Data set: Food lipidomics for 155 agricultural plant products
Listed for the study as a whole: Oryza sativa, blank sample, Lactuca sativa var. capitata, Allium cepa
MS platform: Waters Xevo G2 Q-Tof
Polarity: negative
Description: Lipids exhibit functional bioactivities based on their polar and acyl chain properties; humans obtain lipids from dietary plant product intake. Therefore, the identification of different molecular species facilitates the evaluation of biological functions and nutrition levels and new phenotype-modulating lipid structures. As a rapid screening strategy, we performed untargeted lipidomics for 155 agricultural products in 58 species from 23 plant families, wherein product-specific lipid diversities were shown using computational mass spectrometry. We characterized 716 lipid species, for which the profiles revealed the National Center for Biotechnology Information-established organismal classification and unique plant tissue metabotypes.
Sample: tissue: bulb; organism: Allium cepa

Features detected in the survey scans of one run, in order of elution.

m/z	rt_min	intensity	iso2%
144.885	2.56	5.1e2	-
160.843	2.56	2.5e2	-
303.937	2.57	2.7e2	-
320.717	2.57	5.7e2	-
413.291	2.57	2.7e2	-
339.917	2.57	1.8e2	-
695.460	2.58	2.9e2	-
144.881	2.59	2.7e2	-
174.954	2.59	1.8e2	-
160.839	2.59	4.2e2	-
671.450	2.60	5.7e2	-
299.865	2.60	3.1e2	-
691.443	2.60	3.0e2	-
182.835	2.60	2.9e2	-
177.904	2.60	2.6e2	-
263.772	2.60	2.3e2	-
693.447	2.61	3.3e2	-
223.839	2.61	3.2e2	-
144.879	2.61	2.4e2	-
263.884	2.62	4.8e2	-
324.712	2.62	4.2e2	-
199.808	2.62	2.6e2	-
142.883	2.62	2.1e2	-
160.844	2.62	3.0e2	-
669.452	2.63	6.4e2	-
320.718	2.64	4.5e2	-
297.871	2.64	2.5e2	-
136.051	2.64	2.1e2	-
263.892	2.64	5.2e2	-
279.233	2.65	3.2e2	-
318.723	2.65	2.2e2	-
186.855	2.65	1.9e2	-
399.926	2.65	2.7e2	-
359.878	2.66	4.9e2	-
303.939	2.67	4.0e2	-
305.931	2.67	2.6e2	-
116.928	2.68	2.8e2	-
137.011	2.68	2.5e2	-
146.966	2.68	1.9e2	-
299.863	2.69	1.7e2	-
144.922	2.69	3.6e2	-
324.711	2.70	2.8e2	-
123.055	2.71	3.2e2	-
671.466	2.72	6.3e2	-
106.041	2.72	2.5e2	-
693.441	2.72	2.1e2	-
160.842	2.72	2.4e2	-
297.864	2.73	3.3e2	-
670.458	2.74	2.6e2	-
263.887	2.74	5.0e2	-
162.840	2.74	2.6e2	-
465.300	2.75	5.0e2	-
136.051	2.75	2.0e2	-
144.925	2.75	2.3e2	-
339.911	2.76	2.4e2	-
146.876	2.76	2.3e2	-
177.904	2.76	1.9e2	-
324.708	2.76	1.8e2	-
693.451	2.77	2.3e2	-
263.889	2.78	2.6e2	-
123.057	2.78	2.7e2	-
692.435	2.78	2.2e2	-
223.840	2.79	3.3e2	-
695.467	2.79	2.9e2	-
144.881	2.79	4.7e2	-
259.813	2.79	2.1e2	-
255.824	2.80	5.9e2	-
144.925	2.81	2.8e2	-
107.024	2.81	2.6e2	-
200.859	2.81	2.1e2	-
694.454	2.82	2.8e2	-
303.940	2.82	2.5e2	-
220.844	2.82	1.8e2	-
160.846	2.82	4.5e2	-
691.420	2.82	3.9e2	-
118.922	2.83	4.1e2	-
263.886	2.83	3.5e2	-
101.933	2.83	2.9e2	-
134.038	2.83	2.2e2	-
693.437	2.83	3.0e2	-
320.711	2.84	3.3e2	-
199.805	2.84	2.7e2	-
504.288	2.84	2.5e2	-
692.442	2.84	1.8e2	-
305.934	2.84	2.2e2	-
255.230	2.84	2.1e2	-
142.883	2.85	2.4e2	-
322.716	2.86	4.6e2	-
137.008	2.86	3.2e2	-
259.813	2.86	3.3e2	-
318.723	2.86	2.0e2	-
257.818	2.87	4.9e2	-
692.430	2.87	2.1e2	-
320.718	2.88	4.0e2	-
356.165	2.88	3.6e2	-
144.923	2.88	2.0e2	-
355.160	2.88	4.5e2	-
670.461	2.88	4.0e2	-
196.886	2.88	1.7e2	-
150.068	2.89	2.1e2	-
691.431	2.89	4.4e2	-
671.457	2.90	4.7e2	-
199.802	2.90	4.5e2	-
142.882	2.90	2.4e2	-
153.869	2.91	2.0e2	-
693.455	2.92	3.2e2	-
123.056	2.92	2.3e2	-
255.820	2.92	4.6e2	-
148.051	2.92	1.9e2	-
259.815	2.92	1.9e2	-
504.291	2.92	2.8e2	-
261.890	2.93	4.1e2	-
697.475	2.93	3.1e2	-
136.050	2.93	2.9e2	-
200.859	2.94	5.4e2	-
257.819	2.94	4.9e2	-
137.011	2.94	3.0e2	-
223.838	2.94	2.5e2	-
144.879	2.95	6.1e2	-
162.834	2.95	2.0e2	-
691.436	2.95	4.0e2	-
255.817	2.96	3.3e2	-
252.995	2.96	2.0e2	-
101.932	2.96	1.9e2	-
116.927	2.97	1.7e2	-
118.924	2.98	2.7e2	-
255.825	2.99	6.0e2	-
197.803	2.99	3.4e2	-
672.472	3.01	2.1e2	-
318.718	3.01	1.9e2	-
101.936	3.02	3.0e2	-
297.869	3.02	5.0e2	-
197.806	3.03	5.3e2	-
255.822	3.03	5.1e2	-
160.842	3.03	2.6e2	-
116.924	3.04	2.8e2	-
257.819	3.04	6.4e2	-
123.055	3.05	3.1e2	-
324.714	3.05	3.0e2	-
320.721	3.06	5.1e2	-
177.905	3.06	3.1e2	-
693.451	3.06	3.1e2	-
695.457	3.06	3.1e2	-
127.049	3.06	1.8e2	-
182.835	3.08	2.1e2	-
259.820	3.09	1.9e2	-
144.881	3.09	3.1e2	-
159.974	3.09	2.5e2	-
137.009	3.10	3.2e2	-
670.450	3.10	5.4e2	-
129.937	3.10	2.7e2	-
225.802	3.11	1.7e2	-
255.822	3.12	5.3e2	-
182.836	3.12	2.0e2	-
142.881	3.12	2.2e2	-
127.051	3.12	1.8e2	-
261.894	3.13	4.8e2	-
586.380	3.13	2.4e2	-
109.037	3.14	5.5e2	-
101.935	3.14	1.9e2	-
162.838	3.15	3.4e2	-
101.929	3.15	2.9e2	-
144.878	3.16	2.9e2	-
670.446	3.16	2.7e2	-
695.469	3.16	6.3e2	-
134.035	3.16	2.0e2	-
636.408	3.16	2.0e2	-
672.461	3.17	2.9e2	-
263.892	3.17	3.6e2	-
297.873	3.17	3.2e2	-
144.883	3.17	3.0e2	-
195.809	3.19	5.2e2	-
160.839	3.19	3.0e2	-
137.006	3.19	2.6e2	-
670.456	3.19	3.8e2	-
196.890	3.19	2.2e2	-
101.931	3.20	3.4e2	-
134.895	3.20	2.2e2	-
694.459	3.20	2.4e2	-
255.821	3.21	6.2e2	-
322.715	3.21	5.0e2	-
671.467	3.22	5.3e2	-
142.881	3.22	4.1e2	-
153.871	3.22	1.9e2	-
261.894	3.23	4.1e2	-
162.840	3.23	2.2e2	-
263.885	3.24	5.2e2	-
106.042	3.24	2.8e2	-
693.451	3.25	2.9e2	-
182.836	3.25	2.2e2	-
199.805	3.25	4.4e2	-
159.976	3.26	1.7e2	-
609.434	3.26	4.0e2	-
536.374	3.26	1.8e2	-
112.997	3.26	1.7e2	-
142.876	3.27	3.4e2	-
671.464	3.27	5.8e2	-
144.925	3.27	3.1e2	-
694.455	3.27	2.3e2	-
134.893	3.27	1.8e2	-
137.010	3.28	1.8e2	-
399.925	3.28	1.8e2	-
261.889	3.28	3.8e2	-
297.870	3.28	3.4e2	-
223.839	3.28	1.8e2	-
134.034	3.29	2.6e2	-
160.840	3.29	2.3e2	-
162.836	3.29	1.9e2	-
697.489	3.31	2.0e2	-
320.714	3.31	3.2e2	-
257.819	3.31	6.2e2	-
402.158	3.31	3.0e2	-
123.058	3.32	2.4e2	-
736.485	3.33	4.4e2	-
159.976	3.33	2.2e2	-
123.054	3.33	2.1e2	-
383.191	3.33	2.9e2	-
695.468	3.33	3.4e2	-
263.892	3.33	2.5e2	-
412.182	3.34	1.9e2	-
693.451	3.35	3.7e2	-
697.480	3.35	2.2e2	-
694.442	3.35	1.8e2	-
672.463	3.35	2.9e2	-
177.899	3.35	2.1e2	-
324.715	3.37	2.1e2	-
124.052	3.38	2.2e2	-
664.461	3.39	2.1e2	-
101.937	3.44	2.8e2	-
1090.637	3.45	3.7e2	-
257.821	3.46	4.1e2	-
1055.682	3.46	4.8e2	-
1092.603	3.46	4.4e2	-
1214.630	3.46	2.9e2	-
320.719	3.46	4.7e2	-
1152.612	3.46	3.9e2	-
142.879	3.46	3.4e2	-
1092.623	3.46	3.0e2	-
843.527	3.46	2.6e2	-
672.470	3.46	2.5e2	-
144.876	3.46	2.1e2	-
1091.635	3.47	5.2e2	-
740.517	3.47	4.0e2	-
216.908	3.48	2.0e2	-
223.843	3.48	1.7e2	-
322.715	3.48	4.9e2	-
225.797	3.48	2.1e2	-
1152.633	3.49	2.5e2	-
670.459	3.49	5.1e2	-
700.495	3.49	2.8e2	-
196.882	3.49	2.0e2	-
691.435	3.49	4.5e2	-
817.495	3.49	2.5e2	-
800.543	3.49	2.3e2	-
144.922	3.49	1.9e2	-
1033.541	3.50	4.6e2	-
200.860	3.50	2.8e2	-
169.876	3.50	2.7e2	-
160.843	3.50	5.5e2	-
838.423	3.50	2.3e2	-
144.881	3.51	3.7e2	-
800.562	3.51	2.6e2	-
999.568	3.51	1.8e2	-
263.887	3.51	2.5e2	-
697.478	3.51	3.3e2	-
324.713	3.51	2.6e2	-
195.812	3.52	5.8e2	-
836.467	3.52	4.4e2	-
931.422	3.52	2.1e2	-
756.529	3.53	4.2e2	-
136.052	3.53	2.7e2	-
123.054	3.53	1.9e2	-
876.524	3.53	5.1e2	-
197.804	3.54	6.0e2	-
1083.650	3.54	3.5e2	-
859.426	3.54	2.3e2	-
1052.584	3.54	1.9e2	-
223.838	3.54	1.7e2	-
812.486	3.54	1.8e2	-
939.602	3.54	4.6e2	-
928.580	3.54	2.4e2	-
742.539	3.55	3.0e2	-
169.877	3.55	3.0e2	-
791.428	3.55	2.1e2	-
1082.655	3.55	2.0e2	-
892.602	3.55	3.5e2	-
695.471	3.55	3.0e2	-
123.057	3.55	3.0e2	-
803.499	3.56	1.8e2	-
671.463	3.56	5.4e2	-
760.513	3.56	3.7e2	-
106.041	3.56	2.8e2	-
297.865	3.56	2.6e2	-
134.036	3.56	2.0e2	-
200.857	3.57	4.7e2	-
750.488	3.57	3.0e2	-
692.436	3.57	2.4e2	-
199.805	3.57	5.5e2	-
130.040	3.57	2.7e2	-
672.470	3.58	3.0e2	-
255.824	3.59	3.9e2	-
148.050	3.59	2.0e2	-
691.443	3.59	4.8e2	-
261.891	3.59	4.4e2	-
134.895	3.59	2.7e2	-
737.487	3.59	2.4e2	-
144.923	3.59	2.0e2	-
746.537	3.60	4.2e2	-
779.518	3.60	3.3e2	-
762.510	3.60	3.0e2	-
257.817	3.60	4.6e2	-
807.499	3.60	3.8e2	-
805.531	3.60	3.0e2	-
320.717	3.61	5.2e2	-
796.483	3.61	5.9e2	-
765.561	3.61	5.2e2	-
783.545	3.61	2.8e2	-
838.503	3.61	2.0e2	-
859.496	3.62	3.6e2	-
116.927	3.62	2.6e2	-
841.498	3.62	2.5e2	-
221.845	3.62	3.9e2	-
796.495	3.63	3.4e2	-
849.493	3.63	4.7e2	-
757.517	3.63	1.9e2	-
806.567	3.64	5.2e2	-
800.547	3.64	2.9e2	-
123.056	3.64	2.9e2	-
695.468	3.64	2.6e2	-
795.561	3.66	5.4e2	-
815.538	3.66	3.7e2	-
779.547	3.66	3.3e2	-
101.933	3.68	2.8e2	-
841.451	3.70	3.6e2	-
144.881	3.70	2.7e2	-
1551.069	3.70	2.5e2	-
324.712	3.70	2.1e2	-
1577.067	3.71	2.6e2	-
144.921	3.72	2.0e2	-
910.401	3.72	1.7e2	-
800.544	3.75	6.4e2	-
890.387	3.78	6.1e2	-
715.557	3.78	5.2e2	-
813.541	3.78	5.0e2	-
822.527	3.78	4.8e2	-
906.349	3.80	5.3e2	-
814.478	3.80	2.5e2	-
913.411	3.80	1.8e2	-
788.561	3.82	3.2e2	-
804.561	3.82	3.0e2	-
820.453	3.82	2.4e2	-
846.434	3.83	4.4e2	-
322.715	3.83	4.0e2	-
908.358	3.83	3.5e2	-
738.482	3.83	3.1e2	-
221.842	3.83	2.0e2	-
695.468	3.83	1.9e2	-
687.483	3.84	3.6e2	-
197.809	3.84	3.0e2	-
846.536	3.84	1.9e2	-
841.522	3.84	1.7e2	-
669.456	3.84	5.3e2	-
670.451	3.84	3.8e2	-
699.474	3.84	3.0e2	-
195.812	3.84	2.9e2	-
1461.077	3.84	2.1e2	-
672.466	3.84	2.1e2	-
877.357	3.84	1.7e2	-
724.492	3.85	5.6e2	-
960.589	3.86	6.2e2	-
815.568	3.86	4.5e2	-
769.516	3.86	4.4e2	-
693.453	3.86	4.4e2	-
738.524	3.86	4.0e2	-
137.011	3.86	1.9e2	-
834.517	3.86	6.0e2	-
825.553	3.86	5.4e2	-
832.482	3.86	4.3e2	-
1475.075	3.86	3.1e2	-
106.040	3.86	2.4e2	-
831.505	3.86	2.0e2	-
894.397	3.87	6.3e2	-
977.579	3.87	5.2e2	-
815.508	3.87	4.9e2	-
702.549	3.87	4.0e2	-
1002.602	3.87	3.8e2	-
550.480	3.87	3.4e2	-
774.572	3.87	3.4e2	-
725.498	3.87	2.8e2	-
791.559	3.87	2.2e2	-
1099.587	3.88	5.9e2	-
758.485	3.88	3.9e2	-
896.402	3.88	3.2e2	-
818.561	3.88	2.7e2	-
142.881	3.88	2.7e2	-
892.398	3.88	2.2e2	-
1037.578	3.90	5.3e2	-
940.608	3.90	5.2e2	-
1579.081	3.90	4.6e2	-
744.548	3.90	4.4e2	-
